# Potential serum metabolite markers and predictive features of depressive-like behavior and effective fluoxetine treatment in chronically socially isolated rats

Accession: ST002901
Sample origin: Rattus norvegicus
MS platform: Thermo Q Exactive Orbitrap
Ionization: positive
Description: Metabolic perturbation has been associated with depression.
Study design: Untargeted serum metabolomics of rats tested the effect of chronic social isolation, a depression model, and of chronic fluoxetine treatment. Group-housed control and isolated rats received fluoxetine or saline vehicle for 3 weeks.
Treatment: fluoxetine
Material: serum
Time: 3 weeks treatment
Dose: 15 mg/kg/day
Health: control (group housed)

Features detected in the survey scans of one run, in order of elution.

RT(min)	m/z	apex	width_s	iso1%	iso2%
16.45	719.432	7.0e4	13	-	-
16.45	213.074	6.8e4	13	-	-
16.45	83.071	6.5e4	43	-	-
16.45	243.093	5.3e4	13	-	-
16.45	99.055	5.3e4	182	-	-
16.45	83.080	5.1e4	39	-	-
16.45	196.126	4.9e4	23	-	-
16.45	163.115	4.4e4	26	-	-
16.45	140.081	4.4e4	23	-	-
16.45	158.964	3.9e4	30	-	-
16.45	129.138	3.4e4	26	-	-
16.45	116.080	2.6e4	30	-	-
16.51	523.341	1.0e6	13	22	-
16.51	184.124	7.5e5	13	-	-
16.51	359.238	6.3e5	13	-	-
16.51	114.102	5.8e5	13	-	-
16.51	697.452	3.9e5	13	30	-
16.51	157.108	3.3e5	13	-	-
16.51	184.129	2.4e5	13	-	-
16.51	131.101	2.2e5	13	-	-
16.51	122.084	1.5e5	20	-	-
16.51	167.104	1.5e5	13	-	-
16.51	207.109	1.5e5	13	-	-
16.51	533.350	1.4e5	13	-	-
16.51	74.023	1.4e5	13	-	-
16.51	270.064	1.3e5	13	-	-
16.51	87.078	1.1e5	13	-	-
16.51	180.074	9.2e4	13	-	-
16.51	74.022	4.8e4	13	-	-
16.56	252.134	1.8e5	13	-	-
16.56	173.103	5.1e4	16	-	-
16.56	195.005	3.7e4	102	-	-
16.61	204.134	4.6e5	13	-	-
16.61	153.066	2.8e5	16	-	-
16.61	171.090	1.7e5	13	-	-
16.61	109.076	1.4e5	20	-	-
16.61	274.187	6.1e4	23	-	-
16.67	126.102	3.6e5	16	-	-
16.72	60.056	3.2e5	30	-	-
16.78	88.076	1.0e6	33	-	-
16.78	221.149	9.7e5	13	-	-
16.78	179.128	8.7e5	16	18	-
16.78	209.128	7.1e5	13	-	-
16.78	242.641	3.4e5	13	-	-
16.78	337.171	2.9e5	20	-	-
16.78	240.105	4.2e4	23	-	-
16.83	147.106	1.4e6	17	-	-
16.83	357.249	4.9e5	13	12	-
16.83	74.060	4.5e5	20	-	-
16.83	227.113	3.0e5	13	-	-
16.83	83.056	1.7e5	17	-	-
16.83	178.058	7.3e4	40	-	-
16.83	520.337	5.7e4	23	-	-
16.83	154.050	3.7e4	73	-	-
16.83	239.096	3.7e4	53	-	-
16.83	520.507	2.5e4	26	-	-
16.89	191.076	1.3e6	20	6	-
16.89	293.217	1.1e6	17	14	-
16.89	112.075	8.2e5	17	8	-
16.89	154.123	5.6e5	17	-	-
16.89	90.094	5.4e5	17	-	-
16.89	101.107	5.2e5	13	-	-
16.89	131.083	4.7e5	17	-	-
16.89	102.091	4.4e5	23	-	-
16.89	136.100	2.9e5	17	-	-
16.89	347.137	2.8e5	17	-	-
16.89	359.163	2.8e5	17	-	-
16.89	399.143	2.4e5	20	15	-
16.89	111.091	2.0e5	17	-	-
16.89	154.130	1.3e5	13	-	-
16.89	74.023	1.3e5	13	-	-
16.89	369.118	1.3e5	20	-	-
16.89	272.171	1.1e5	17	-	-
16.89	113.059	9.5e4	17	-	-
16.89	83.069	8.7e4	23	-	-
16.89	215.087	8.3e4	17	-	-
16.89	142.086	7.2e4	63	-	-
16.89	493.241	7.0e4	13	-	-
16.89	138.091	6.8e4	391	-	-
16.89	106.065	6.7e4	17	-	-
16.89	136.076	6.1e4	36	-	-
16.89	171.112	6.1e4	17	-	-
16.89	231.065	6.0e4	17	-	-
16.89	315.187	5.4e4	20	-	-
16.89	143.118	5.2e4	146	-	-
16.89	85.077	4.3e4	27	-	-
16.89	91.095	4.3e4	565	-	-
16.89	105.070	2.7e4	43	-	-
16.94	169.094	7.8e5	20	-	-
16.94	130.090	6.3e5	17	-	-
16.94	315.199	2.3e5	20	-	-
16.94	247.037	1.9e5	20	-	-
16.94	369.248	1.6e5	17	-	-
16.94	524.370	1.6e5	23	32	-
16.94	137.116	1.4e5	17	-	-
16.94	158.154	5.0e4	30	-	-
16.94	331.164	4.9e4	13	-	-
16.94	82.065	3.8e4	53	-	-
16.94	213.159	3.8e4	46	-	-
16.94	199.090	3.5e4	17	-	-
16.94	811.601	3.4e4	26	-	-
16.94	87.100	3.3e4	23	-	-
16.94	352.320	2.8e4	60	-	-
16.94	760.579	2.4e4	20	-	-
17.00	104.107	1.2e6	155	-	-
17.00	258.109	1.3e5	23	-	-
17.00	337.181	7.3e4	20	-	-
17.00	291.154	4.2e4	23	-	-
17.00	159.112	4.1e4	40	-	-
17.00	522.354	4.1e4	20	-	-
17.00	544.338	3.8e4	20	-	-
17.00	173.128	3.8e4	63	-	-
17.00	128.082	3.7e4	146	-	-
17.00	255.133	3.6e4	20	-	-
17.00	782.566	3.4e4	143	-	-
17.05	61.040	7.1e5	33	-	-
17.05	123.594	3.4e5	17	-	-
17.05	76.039	2.6e5	53	-	-
17.05	155.118	9.5e4	404	-	-
17.05	132.076	6.6e4	60	-	-
17.05	351.211	5.4e4	20	-	-
17.05	117.102	4.7e4	17	-	-
17.05	142.117	3.1e4	56	-	-
17.05	82.053	2.9e4	119	-	-
17.05	83.076	2.8e4	26	-	-
17.11	132.102	1.0e6	20	-	-
17.11	128.070	7.1e5	46	7	-
17.11	205.154	5.2e5	17	8	-
17.11	60.056	3.4e5	17	-	-
17.11	173.078	2.5e5	17	-	-
17.11	187.144	1.3e5	13	-	-
17.11	279.154	1.3e5	33	-	-
17.11	229.154	6.2e4	13	-	-
17.11	247.178	5.5e4	13	-	-
17.11	123.091	4.7e4	73	-	-
17.11	301.136	2.8e4	23	-	-
17.11	275.207	2.6e4	17	-	-
17.11	152.036	2.3e4	166	-	-
17.17	241.129	9.0e5	17	-	-
17.17	204.134	2.6e5	13	-	-
17.17	226.116	1.6e5	13	-	-
17.17	260.196	1.0e5	10	-	-
17.17	200.040	2.8e4	30	-	-
17.17	170.117	2.7e4	96	-	-
17.22	190.156	2.7e5	13	-	-
17.22	141.102	3.8e4	20	-	-
17.22	127.086	3.2e4	179	-	-
17.22	633.316	2.4e4	43	-	-
17.22	163.115	2.4e4	156	-	-
17.22	83.043	2.0e4	20	-	-
17.22	208.133	1.9e4	26	-	-
17.22	156.072	1.9e4	169	-	-
17.27	164.074	1.3e6	13	6	-
17.27	265.186	7.5e5	13	-	-
17.27	144.138	5.2e5	16	-	-
17.27	155.079	3.5e5	16	-	-
17.27	233.021	1.5e5	13	-	-
17.27	319.105	1.3e5	16	-	-
17.27	331.132	1.0e5	16	-	-
17.27	97.076	7.5e4	613	-	-
17.27	83.069	7.5e4	23	-	-
17.27	309.150	5.4e4	16	-	-
17.27	83.040	4.9e4	53	-	-
17.27	201.073	3.2e4	50	-	-
17.27	103.058	3.0e4	33	-	-
17.27	138.066	2.4e4	345	-	-
17.27	117.066	2.4e4	23	-	-
17.27	118.122	1.9e4	109	-	-
17.33	104.107	1.3e6	40	-	-
17.33	189.151	6.9e5	16	-	-
17.33	177.061	5.9e5	20	5	-
17.33	189.167	3.1e5	13	-	-
17.33	133.092	2.0e5	16	-	-
17.33	211.141	6.6e4	16	-	-
17.33	341.087	6.6e4	13	-	-
17.33	128.143	4.8e4	16	-	-
17.33	81.042	3.8e4	96	-	-
17.33	554.329	3.5e4	13	-	-
17.33	203.223	3.3e4	99	-	-
17.33	164.066	3.0e4	26	-	-
17.33	133.086	3.0e4	86	-	-
17.33	255.003	2.3e4	20	-	-
17.33	127.050	2.1e4	169	-	-
17.33	121.065	2.0e4	43	-	-
17.38	244.129	7.5e4	16	-	-
17.38	153.113	3.2e4	13	-	-
17.38	157.097	3.0e4	195	-	-
17.38	153.032	2.6e4	116	-	-
17.38	68.050	2.2e4	43	-	-
17.38	134.081	1.9e4	156	-	-
17.49	213.098	7.4e4	17	-	-
17.49	112.099	4.4e4	20	-	-
17.49	129.104	2.3e4	162	-	-
17.55	132.102	1.2e6	40	-	-
17.55	195.160	1.1e5	20	-	-
17.55	135.087	2.7e4	83	-	-
17.55	151.086	2.6e4	133	-	-
17.55	140.082	2.5e4	196	-	-
17.55	210.112	2.0e4	93	-	-
17.60	260.171	4.6e4	23	-	-
17.72	163.107	5.3e5	13	-	-
17.72	207.071	5.3e4	13	-	-
17.77	88.076	1.3e6	93	-	-
17.77	130.086	9.2e5	56	-	-
17.77	144.982	7.5e5	76	-	-
17.77	128.070	6.6e5	30	-	-
17.77	123.055	6.6e5	70	-	-
17.77	74.060	6.5e5	179	-	-
17.77	141.113	3.0e5	27	-	-
17.77	114.091	2.7e5	96	-	-
17.77	60.045	2.6e5	30	-	-
17.77	76.039	2.3e5	13	-	-
17.77	170.165	1.5e5	17	-	-
17.77	238.089	4.2e4	149	-	-
17.77	83.045	2.2e4	40	-	-
17.77	77.091	2.0e4	249	-	-
17.77	205.097	1.8e4	53	-	-
17.83	114.066	6.1e5	73	-	-
17.83	299.182	3.1e4	76	-	-
17.83	215.125	2.7e4	116	-	-
17.83	182.009	2.5e4	113	-	-
17.83	277.200	2.1e4	508	-	-
17.83	242.925	1.9e4	33	-	-
17.88	246.155	6.5e4	13	-	-
17.88	302.243	4.4e4	17	-	-
17.88	100.079	2.8e4	73	-	-
17.88	222.148	2.2e4	119	-	-
17.94	151.625	1.1e6	17	15	-
17.94	189.134	3.1e5	13	-	-
17.94	76.039	2.3e5	50	-	-
17.94	163.030	2.8e4	133	-	-
17.94	72.044	2.4e4	488	-	-
17.94	317.131	2.3e4	13	-	-
18.00	295.149	1.4e5	27	-	-
18.00	156.102	2.2e4	442	-	-
18.05	83.041	2.0e4	20	-	-
18.11	331.147	6.7e5	16	11	-
18.11	232.140	5.8e5	16	-	-
18.11	291.154	4.5e5	16	-	-
18.11	60.056	3.6e5	86	-	-
18.11	273.143	8.8e4	13	-	-
18.11	317.179	8.2e4	13	-	-
18.11	140.068	7.1e4	219	-	-
18.11	238.086	4.7e4	395	-	-
18.11	233.087	2.9e4	13	-	-
18.11	75.055	2.7e4	133	-	-
18.11	184.144	2.6e4	53	-	-
18.11	275.207	2.5e4	43	-	-
18.11	380.255	2.5e4	133	-	-
18.11	272.171	2.5e4	43	-	-
18.11	105.070	2.4e4	172	-	-
18.11	257.303	2.3e4	46	-	-
18.11	300.201	2.0e4	43	-	-
18.11	188.128	1.9e4	126	-	-
18.11	368.424	1.9e4	96	-	-
18.11	210.133	1.8e4	37	-	-
18.16	353.128	1.4e5	16	-	-
18.16	761.932	3.4e4	17	-	-
18.16	136.048	2.3e4	63	-	-
18.16	134.060	2.0e4	119	-	-
18.16	147.084	1.9e4	146	-	-
18.22	61.040	7.5e5	462	-	-
18.22	139.098	7.4e5	17	6	-
18.22	141.113	3.1e5	76	-	-
18.22	61.029	1.8e5	166	-	-
18.22	122.071	6.0e4	20	-	-
18.22	156.042	3.2e4	96	-	-
18.22	180.065	2.7e4	196	-	-
18.22	236.164	2.3e4	93	-	-
18.22	406.328	2.2e4	80	-	-
18.22	153.102	2.0e4	129	-	-
18.22	108.057	1.8e4	76	-	-
18.22	249.105	1.8e4	93	-	-
18.27	238.111	5.5e4	489	-	-
18.27	662.884	3.9e4	13	-	-
18.27	81.047	3.7e4	162	-	-
18.27	520.507	2.5e4	428	-	-
18.38	276.166	1.3e5	13	-	-
18.38	325.160	6.7e4	13	-	-
18.38	133.032	2.7e4	76	-	-
18.44	144.982	9.9e5	40	-	-
18.44	105.042	7.8e5	143	-	-
18.44	125.015	2.9e5	440	-	-
18.44	194.117	2.4e5	847	-	-
18.44	184.985	9.2e4	123	-	-
18.44	202.191	8.9e4	13	-	-
18.44	248.160	8.2e4	13	-	-
18.44	199.001	8.2e4	90	-	-
18.44	180.989	8.1e4	99	-	-
18.44	183.989	6.8e4	26	-	-
18.44	141.983	5.9e4	26	-	-
18.44	141.958	5.9e4	96	-	-
18.44	181.059	4.9e4	255	-	-
18.44	157.006	4.6e4	16	-	-
18.44	155.974	4.5e4	60	-	-
18.44	137.987	4.2e4	20	-	-
18.44	195.005	3.7e4	99	-	-
18.44	186.981	3.7e4	56	-	-
18.44	200.996	3.6e4	83	-	-
18.44	139.086	3.5e4	123	-	-
18.44	152.026	2.5e4	93	-	-
18.44	68.050	2.4e4	23	-	-
18.44	172.956	2.4e4	50	-	-
18.44	108.057	2.1e4	50	-	-
18.44	238.027	2.1e4	33	-	-
18.44	151.080	1.9e4	30	-	-
18.44	162.091	1.8e4	73	-	-
18.49	206.152	7.6e5	16	22	-
18.49	204.134	5.6e4	10	-	-
18.49	88.050	5.1e4	442	-	-
18.49	217.104	3.8e4	199	-	-
18.49	123.091	3.7e4	23	-	-
18.49	180.102	2.6e4	275	-	-
18.49	150.091	2.3e4	435	-	-
18.49	213.983	2.3e4	133	-	-
18.49	216.084	1.9e4	26	-	-
18.55	161.128	8.6e4	16	-	-
18.55	126.066	4.4e4	345	-	-
18.55	164.920	3.1e4	149	-	-
18.55	633.316	2.6e4	43	-	-
18.55	222.068	2.5e4	182	-	-
18.55	166.122	2.2e4	93	-	-
18.55	165.102	2.2e4	46	-	-
18.55	168.077	2.1e4	278	-	-
18.60	246.156	8.1e4	13	-	-
18.60	262.150	7.8e4	13	-	-
18.66	81.047	2.7e4	80	-	-
18.71	130.134	2.8e5	17	-	-
18.71	156.149	1.4e5	17	-	-
18.77	125.107	1.3e5	664	-	-
18.77	113.107	6.7e4	17	-	-
18.77	275.171	6.7e4	13	-	-
18.77	172.144	3.9e4	27	-	-
18.77	143.081	3.6e4	172	-	-
18.77	158.081	2.5e4	229	-	-
18.77	101.061	2.0e4	109	-	-
18.77	137.082	1.8e4	46	-	-
18.77	345.223	1.8e4	13	-	-
18.82	132.102	1.2e6	116	-	-
18.82	90.055	1.1e6	133	-	-
18.82	126.102	8.1e5	13	6	-
18.82	144.982	7.5e5	50	-	-
18.82	114.066	5.7e5	20	-	-
18.82	72.081	3.7e5	255	5	-
18.82	173.078	3.5e5	495	-	-
18.82	114.091	3.0e5	70	-	-
18.82	60.045	2.6e5	139	-	-
18.82	76.039	2.4e5	33	-	-
18.82	124.039	2.3e5	517	-	-
18.82	117.138	2.2e5	30	-	-
18.82	109.076	1.9e5	17	-	-
18.82	135.003	1.2e5	153	-	-
18.82	209.054	1.2e5	378	-	-
18.82	158.964	1.1e5	149	-	-
18.82	150.058	1.0e5	176	-	-
18.82	199.180	5.9e4	515	-	-
18.82	172.152	5.3e4	538	-	-
18.82	107.967	5.3e4	106	-	-
18.82	216.922	4.0e4	93	-	-
18.82	82.945	3.4e4	113	-	-
18.82	75.063	3.3e4	205	-	-
18.82	152.107	2.9e4	20	-	-
18.82	94.062	2.9e4	83	-	-
18.82	176.113	2.9e4	133	-	-
18.82	140.107	2.5e4	458	-	-
18.82	119.060	2.4e4	106	-	-
18.82	146.117	2.2e4	129	-	-
18.82	164.930	1.9e4	83	-	-
18.82	149.023	1.9e4	109	-	-
18.82	153.993	1.8e4	33	-	-
18.82	152.082	1.8e4	265	-	-
18.88	104.107	1.2e6	73	-	-
18.88	132.987	2.4e4	56	-	-
18.93	60.056	3.2e5	23	-	-
18.93	70.065	1.9e5	63	-	-
18.93	83.081	3.2e4	66	-	-
18.93	106.086	2.2e4	96	-	-
18.93	165.112	2.1e4	146	-	-
18.93	92.110	2.0e4	126	-	-
18.93	269.210	2.0e4	282	-	-
18.93	96.057	1.9e4	99	-	-
18.99	252.126	9.6e4	17	-	-
19.05	83.072	3.4e4	73	-	-
19.10	874.196	1.7e5	30	168	-
19.10	317.218	4.7e4	17	-	-
19.10	126.128	3.4e4	36	-	-
19.10	143.154	2.6e4	20	-	-
19.16	188.175	1.2e6	17	9	-
19.16	171.149	5.1e5	857	-	-
19.16	874.447	2.4e5	33	81	-
19.16	880.192	4.0e4	17	-	-
19.16	140.070	2.3e4	215	-	-
19.16	187.126	1.8e4	50	-	-
19.27	879.941	2.6e4	20	-	-
19.32	76.039	1.9e5	192	-	-
19.32	276.195	1.8e4	106	-	-
19.32	99.092	1.8e4	176	-	-
19.38	141.066	3.0e4	232	-	-
19.38	123.091	2.9e4	26	-	-
19.38	225.196	2.1e4	113	-	-
